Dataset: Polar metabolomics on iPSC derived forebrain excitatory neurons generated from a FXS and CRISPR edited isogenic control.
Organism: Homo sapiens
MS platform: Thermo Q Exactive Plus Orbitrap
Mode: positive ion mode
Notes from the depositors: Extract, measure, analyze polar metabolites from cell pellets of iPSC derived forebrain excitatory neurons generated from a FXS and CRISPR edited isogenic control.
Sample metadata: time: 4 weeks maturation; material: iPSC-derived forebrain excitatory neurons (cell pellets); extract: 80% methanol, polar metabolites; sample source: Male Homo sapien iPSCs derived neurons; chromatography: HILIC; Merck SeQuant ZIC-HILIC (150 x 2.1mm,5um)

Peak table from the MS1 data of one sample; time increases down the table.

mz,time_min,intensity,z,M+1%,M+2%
70.066,14.06,2.6e5,-,-,-
458.848,14.06,2.9e4,-,-,-
285.200,14.06,2.9e4,-,-,-
184.133,14.06,2.6e4,-,-,-
137.082,14.06,2.5e4,-,-,-
209.165,14.06,2.4e4,-,-,-
365.105,14.06,2.2e4,-,-,-
405.199,14.08,1.6e4,-,-,-
303.921,14.11,5.4e4,-,-,-
135.077,14.11,2.4e4,-,-,-
120.056,14.11,2.2e4,-,-,-
142.052,14.11,2.0e4,-,-,-
74.117,14.13,3.0e4,-,-,-
285.181,14.13,2.5e4,-,-,-
164.070,14.13,2.0e4,-,-,-
118.082,14.16,6.7e4,-,-,-
236.995,14.16,2.9e4,-,-,-
140.021,14.16,2.8e4,-,-,-
118.092,14.20,3.1e4,-,-,-
186.149,14.20,2.7e4,-,-,-
167.107,14.20,2.6e4,-,-,-
116.127,14.20,2.4e4,-,-,-
260.011,14.20,2.0e4,-,-,-
172.146,14.23,2.6e4,-,-,-
325.902,14.23,2.1e4,-,-,-
203.184,14.25,3.0e4,-,-,-
153.066,14.25,2.5e4,-,-,-
235.180,14.25,2.0e4,-,-,-
133.086,14.25,1.9e4,-,-,-
238.143,14.25,1.8e4,-,-,-
278.202,14.25,1.7e4,-,-,-
114.092,14.28,4.7e5,-,-,-
116.002,14.28,3.0e4,-,-,-
212.165,14.28,2.8e4,-,-,-
133.097,14.28,2.5e4,-,-,-
149.082,14.28,1.9e4,-,-,-
167.090,14.28,1.7e4,-,-,-
118.091,14.30,7.4e4,-,-,-
113.060,14.30,2.3e4,-,-,-
357.933,14.30,2.2e4,-,-,-
